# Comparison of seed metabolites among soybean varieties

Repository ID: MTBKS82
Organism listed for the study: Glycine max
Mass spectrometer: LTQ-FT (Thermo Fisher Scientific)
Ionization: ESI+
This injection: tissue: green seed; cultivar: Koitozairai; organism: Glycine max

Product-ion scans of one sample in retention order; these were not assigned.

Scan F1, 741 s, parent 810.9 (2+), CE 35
strong (>30%): 680.1 736.4 737.1 1164.6
medium (5-30%): 308.3 665.8 666.5 681.0 681.7 722.7 723.6 737.9 788.0 789.1 793.2 794.2 994.6 1065.5 1066.6 1165.6 1166.7 1221.8 1222.8
weak (<5%): 364.5 421.4 609.4 626.5 658.5 667.5 671.5 728.1 728.7 779.8 995.6 1067.7 1136.7

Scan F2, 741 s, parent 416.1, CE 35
strong (>30%): 150.1 168.0
medium (5-30%): 151.1 169.1
weak (<5%): 122.1

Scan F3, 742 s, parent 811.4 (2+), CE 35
strong (>30%): 680.1 736.4 737.1
medium (5-30%): 666.2 681.2 722.7 723.7 727.8 738.0 788.1 789.1 793.2 794.0 994.5 1065.5 1066.4 1164.6 1165.5 1166.5 1221.7 1222.6
weak (<5%): 290.1 308.2 439.3 456.4 538.3 667.1 714.6 728.6 739.4 780.2 795.0 923.3 995.5 1067.6 1136.7

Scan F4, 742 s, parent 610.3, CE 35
strong (>30%): 397.2 448.3
medium (5-30%): 195.1 236.1 365.3 366.4 368.3 395.4 398.4 436.2 449.3 577.3 578.3
weak (<5%): 174.2 192.3 196.3 224.2 335.6 336.6 348.3 364.7 367.5 369.3 380.3 381.4 399.4 404.3 413.4 434.3 437.3 450.3 579.4 580.3 591.2 592.3 593.4

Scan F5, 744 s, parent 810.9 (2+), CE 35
strong (>30%): 680.1 736.6
medium (5-30%): 666.1 681.0 722.7 737.6 788.2 793.2 994.5 1065.6 1164.6 1165.6 1221.6 1222.6
weak (<5%): 290.3 308.3 456.2 538.2 555.5 657.4 667.1 723.5 727.7 728.4 738.5 756.3 779.9 780.6 788.9 794.1 995.6 1066.6 1166.6 1181.8 1223.7 1358.8

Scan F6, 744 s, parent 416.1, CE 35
strong (>30%): 150.1 168.1
medium (5-30%): 151.0 169.1
weak (<5%): 122.2 398.2

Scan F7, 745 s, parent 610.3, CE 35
strong (>30%): 397.3 448.3
medium (5-30%): 195.2 236.3 365.2 368.3 398.3 436.3 449.4 577.3 578.4
weak (<5%): 174.1 192.2 196.3 224.3 336.3 348.3 353.3 354.3 366.3 369.3 380.3 381.4 395.3 399.4 404.4 413.3 434.4 437.3 450.3 559.6 579.4 591.4 592.4 593.4

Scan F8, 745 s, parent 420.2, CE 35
strong (>30%): 358.2 384.2 402.3
medium (5-30%): 127.1 156.2 198.1 212.2 222.1 272.2 276.3 359.5 360.2 385.2 398.3 401.1 403.2 408.2
weak (<5%): 126.0 136.1 149.0 160.3 163.4 170.3 173.2 195.1 196.0 207.4 271.2 309.5 313.4 327.8 352.0 353.2 366.4 367.5 377.0

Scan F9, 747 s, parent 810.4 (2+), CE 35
strong (>30%): 680.1 736.7
medium (5-30%): 665.9 666.7 681.1 722.7 728.1 737.7 788.1 793.1 793.8 1065.6 1066.6 1164.5 1165.7 1221.7 1222.7
weak (<5%): 308.2 421.3 538.5 671.2 671.9 682.1 723.5 727.4 735.9 789.0 794.9 994.6 995.6 1067.7 1136.7 1166.7 1167.6 1181.6 1223.7

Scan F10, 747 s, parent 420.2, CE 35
strong (>30%): 358.3 384.3 402.3
medium (5-30%): 127.0 144.8 156.2 204.3 260.9 276.2 318.0 359.4 360.3 375.4 385.3 401.6 403.2 407.9 410.5
weak (<5%): 126.3 128.0 149.1 195.3 196.3 205.1 212.0 222.1 223.2 228.1 271.2 273.0 274.7 277.1 355.1 366.3 367.3 381.1

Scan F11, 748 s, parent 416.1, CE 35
strong (>30%): 150.2 168.0
medium (5-30%): 169.1
weak (<5%): 122.0 151.2 302.2 396.3 398.2

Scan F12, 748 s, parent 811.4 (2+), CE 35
strong (>30%): 680.1 736.7
medium (5-30%): 665.8 666.5 681.1 722.6 737.6 787.9 788.6 793.6 994.5 1065.6 1164.6 1165.6 1221.5
weak (<5%): 308.2 439.1 456.2 534.9 538.4 555.3 667.6 671.2 723.7 728.0 728.8 789.6 792.8 794.7 995.5 1066.5 1136.7 1166.7 1222.7 1223.8 1358.8

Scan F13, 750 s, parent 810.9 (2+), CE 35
strong (>30%): 680.1 736.4 737.1 1164.6
medium (5-30%): 666.2 667.0 681.0 722.4 723.1 727.7 728.5 738.0 788.1 789.1 793.3 794.2 994.4 1065.5 1066.6 1165.6 1166.6 1221.6 1222.7
weak (<5%): 308.3 421.3 439.1 456.4 538.3 682.1 713.7 714.8 764.1 780.1 995.6 1037.9 1223.8

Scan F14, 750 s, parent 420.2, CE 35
strong (>30%): 358.3 384.2 402.2
medium (5-30%): 127.0 130.1 145.2 149.1 156.1 159.2 170.1 171.2 180.4 204.4 221.2 222.1 252.2 274.5 276.3 305.2 313.1 321.1 355.3 356.9 359.3 360.3 362.8 366.4 375.3 376.3 383.0 385.3 387.6 396.5 401.5 403.3 405.9

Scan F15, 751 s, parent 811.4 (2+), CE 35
strong (>30%): 680.1 736.4 737.1
medium (5-30%): 666.1 681.0 722.6 723.5 727.6 738.0 788.0 788.9 793.3 794.2 994.7 1065.5 1066.6 1164.6 1165.6 1166.6 1221.8 1222.7
weak (<5%): 308.3 456.4 538.4 609.3 657.8 667.0 667.8 728.5 780.2 795.2 1067.7 1136.7 1167.6 1223.7 1358.7

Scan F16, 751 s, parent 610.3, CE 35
strong (>30%): 397.3 448.3
medium (5-30%): 195.2 236.2 365.2 368.2 396.5 398.3 436.3 449.4 577.4 578.3
weak (<5%): 174.2 192.2 196.2 215.2 224.2 336.4 348.3 353.1 366.3 369.4 380.2 381.3 395.4 399.3 404.3 413.3 434.3 437.3 450.3 579.3 580.2 591.3 592.4 593.5

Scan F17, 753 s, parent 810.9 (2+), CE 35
strong (>30%): 666.1 680.1 736.4 737.1 1164.6
medium (5-30%): 667.0 681.0 722.4 723.1 727.7 728.5 738.0 788.2 789.2 793.2 794.1 994.5 1065.5 1066.6 1165.6 1166.6 1221.6 1222.6
weak (<5%): 290.3 308.3 421.3 456.2 538.3 609.3 626.4 764.4 780.5 995.6 1136.6 1181.7 1223.7

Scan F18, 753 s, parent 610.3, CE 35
strong (>30%): 397.2 448.2
medium (5-30%): 195.1 236.2 365.3 368.4 398.3 436.3 449.3 577.3 578.4
weak (<5%): 174.2 196.3 224.2 288.3 336.4 337.2 348.4 353.4 366.4 367.7 369.2 380.2 381.5 395.3 399.3 404.3 434.3 435.2 437.2 450.3 560.3 579.5 591.4 592.4 593.4

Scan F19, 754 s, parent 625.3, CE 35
strong (>30%): 413.3 607.2 608.3
medium (5-30%): 381.4 395.2 414.4 593.4 594.4
weak (<5%): 195.2 210.3 238.3 258.2 264.2 265.3 274.4 290.4 310.3 318.2 322.5 336.3 354.0 363.2 379.4 382.3 396.2 411.3 412.4 416.4 448.1 450.9 478.1 549.8 565.6 592.8 609.4 610.6

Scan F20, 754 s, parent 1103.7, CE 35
strong (>30%): 665.3 666.3 1043.5
medium (5-30%): 339.3 485.3 486.3 536.3 607.3 647.3 648.4 667.5 745.5 892.5 893.4 1044.5 1045.6 1083.7 1084.6
weak (<5%): 391.4 487.3 514.2 598.3 608.4 632.4 746.4 834.5 835.4 859.6 874.7 875.4 891.6 894.4 970.8 988.6 989.6 1073.7

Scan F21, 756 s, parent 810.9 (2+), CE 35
strong (>30%): 680.1 736.4 737.1
medium (5-30%): 666.1 681.1 722.3 723.1 727.7 738.0 788.2 789.1 793.1 994.4 1065.5 1066.6 1164.5 1165.6 1166.7 1221.7 1222.7
weak (<5%): 308.3 421.5 439.3 626.3 667.2 670.8 671.6 724.0 728.6 764.3 780.4 793.9 794.6 995.6 1137.7 1358.7

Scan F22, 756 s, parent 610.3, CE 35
strong (>30%): 397.2 448.3
medium (5-30%): 195.2 236.2 365.3 368.2 398.3 436.2 449.2 577.4 578.4
weak (<5%): 174.2 192.3 196.2 224.2 237.1 288.2 333.3 336.3 348.2 353.5 354.5 366.3 369.3 380.2 381.2 395.3 399.4 404.2 413.2 434.3 437.2 450.3 579.4 592.3 593.2

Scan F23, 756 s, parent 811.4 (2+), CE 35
strong (>30%): 680.1 736.6
medium (5-30%): 666.0 666.8 681.1 722.4 723.2 727.7 737.6 788.2 793.1 1065.6 1164.6 1165.6 1221.6
weak (<5%): 308.3 439.4 456.4 538.4 667.6 671.2 728.5 780.5 789.0 794.0 794.7 966.7 994.5 995.5 1066.6 1067.6 1136.7 1166.7 1181.6 1222.7 1223.7

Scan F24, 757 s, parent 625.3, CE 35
strong (>30%): 413.2 607.3 608.4
medium (5-30%): 381.1 395.4 411.3 414.4 450.4 593.2
weak (<5%): 190.3 195.1 224.4 276.3 278.1 289.8 321.3 332.2 350.0 353.0 363.3 364.4 379.5 382.2 396.3 412.4 436.1 437.4 448.3 451.4 478.3 591.4 594.1 594.7 595.5 597.5 609.4

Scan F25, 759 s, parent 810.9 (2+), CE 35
strong (>30%): 666.1 679.9 680.5 736.4 737.2
medium (5-30%): 308.3 667.1 722.7 727.6 787.9 788.7 793.2 794.1 994.4 995.6 1065.5 1066.5 1164.6 1165.6 1221.6 1222.7
weak (<5%): 407.3 439.3 609.4 626.3 671.8 681.6 682.4 723.9 728.3 780.2 789.6 1067.6 1166.6 1167.7 1223.6

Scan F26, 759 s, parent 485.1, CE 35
strong (>30%): 323.1
medium (5-30%): 146.0 304.9
weak (<5%): 324.1

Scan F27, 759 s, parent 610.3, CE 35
strong (>30%): 397.2 448.3
medium (5-30%): 195.1 236.1 365.3 366.3 368.4 398.3 436.2 449.2 577.3 578.3
weak (<5%): 174.2 192.3 224.2 333.2 336.2 337.3 348.4 354.2 364.5 369.3 380.4 381.4 395.4 399.5 404.2 413.2 434.3 437.3 450.2 560.2 579.4 591.4 592.4 593.5

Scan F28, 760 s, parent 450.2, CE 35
strong (>30%): 365.2
medium (5-30%): 218.3 366.3
weak (<5%): 219.2 236.2 303.2

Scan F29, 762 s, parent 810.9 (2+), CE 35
strong (>30%): 680.1 736.7
medium (5-30%): 666.1 681.0 722.7 727.7 737.5 788.1 789.1 793.6 994.5 1065.5 1066.5 1164.6 1165.6 1221.6 1222.6
weak (<5%): 290.2 308.4 439.2 456.2 538.4 555.4 609.1 626.4 667.1 671.2 714.1 723.6 728.5 779.7 792.9 995.6 1166.6 1223.6 1224.6

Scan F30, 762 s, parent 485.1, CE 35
strong (>30%): 323.1
medium (5-30%): 146.1 304.9
weak (<5%): 324.1

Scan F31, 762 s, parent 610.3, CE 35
strong (>30%): 397.3 448.3
medium (5-30%): 195.2 236.3 365.2 366.2 368.1 396.3 398.3 436.2 449.2 577.3 578.3
weak (<5%): 174.2 192.0 196.2 215.1 224.1 333.2 336.3 348.1 349.4 369.3 380.3 381.3 395.4 399.3 404.3 413.4 434.4 437.3 450.4 579.5 591.3 592.3 593.3

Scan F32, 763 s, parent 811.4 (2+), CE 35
strong (>30%): 680.1 736.7
medium (5-30%): 666.1 681.1 722.7 737.6 787.9 788.6 793.2 794.2 994.5 1065.5 1066.6 1164.6 1165.6 1221.6
weak (<5%): 308.4 421.3 439.4 456.3 538.4 609.5 667.1 713.9 723.7 727.6 728.4 738.5 780.6 789.6 995.6 1067.5 1136.5 1166.6 1222.6 1223.4

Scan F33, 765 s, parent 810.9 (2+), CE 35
strong (>30%): 680.1 736.7
medium (5-30%): 666.1 681.1 722.7 727.7 737.7 788.2 793.7 1065.5 1164.6 1165.6 1221.7 1222.5
weak (<5%): 308.3 421.4 439.4 456.3 538.3 667.1 671.5 679.5 723.5 728.5 780.6 789.1 792.9 794.6 994.4 995.4 1066.5 1067.6 1136.6 1166.6 1223.6 1358.6

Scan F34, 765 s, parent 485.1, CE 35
strong (>30%): 323.1
medium (5-30%): 146.2 305.0
weak (<5%): 324.1

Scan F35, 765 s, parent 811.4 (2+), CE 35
strong (>30%): 680.1 736.6
medium (5-30%): 666.1 681.0 722.4 723.2 728.1 737.6 787.9 788.5 793.3 794.3 994.5 1065.6 1164.6 1165.6 1221.6 1222.6
weak (<5%): 308.4 421.3 439.3 456.3 658.3 667.0 671.3 672.2 681.8 727.4 780.6 995.5 1066.7 1067.7 1136.5 1166.7 1223.8 1360.2

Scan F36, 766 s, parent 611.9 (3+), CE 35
strong (>30%): 398.3 449.3 526.6 789.2
medium (5-30%): 195.2 240.1 369.4 397.2 399.2 437.4 448.3 450.3 518.4 520.5 521.2 545.2 578.3 594.4 600.2 636.1 649.9 676.6 677.6 780.2 790.2 856.1
weak (<5%): 366.3 436.5 486.4 527.9 591.5 601.1 736.5 791.9 844.5 847.5

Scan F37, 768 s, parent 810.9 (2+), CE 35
strong (>30%): 666.1 680.1 736.3 737.0
medium (5-30%): 308.3 681.1 722.4 723.1 727.7 737.6 788.3 789.1 793.3 994.6 1065.5 1066.6 1164.5 1165.6 1166.6 1221.7 1222.7
weak (<5%): 421.3 456.4 538.4 609.5 667.1 671.2 682.8 688.8 728.7 780.5 794.1 995.5 1223.7 1358.4 1359.5

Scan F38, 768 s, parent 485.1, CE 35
strong (>30%): 323.1
medium (5-30%): 146.2 305.0
weak (<5%): 324.1

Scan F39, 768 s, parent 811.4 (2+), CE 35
strong (>30%): 680.1 736.7
medium (5-30%): 665.8 666.4 681.0 722.7 737.6 788.1 793.3 1065.5 1066.5 1164.6 1165.6 1166.5 1221.6 1222.7
weak (<5%): 308.3 421.4 456.2 555.3 609.4 667.1 714.0 723.5 727.5 728.7 789.2 792.7 794.1 994.6 995.6 1037.4 1136.8 1167.6 1223.6 1358.6

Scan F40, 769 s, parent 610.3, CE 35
strong (>30%): 397.2 448.3
medium (5-30%): 195.1 236.2 365.2 366.3 368.3 398.2 436.3 449.3 450.4 577.3 578.3
weak (<5%): 174.2 192.1 196.2 224.2 227.2 336.4 337.4 348.4 369.3 380.3 381.4 395.4 399.4 404.2 413.3 434.4 435.7 437.2 579.4 591.3 592.3 593.5 599.4
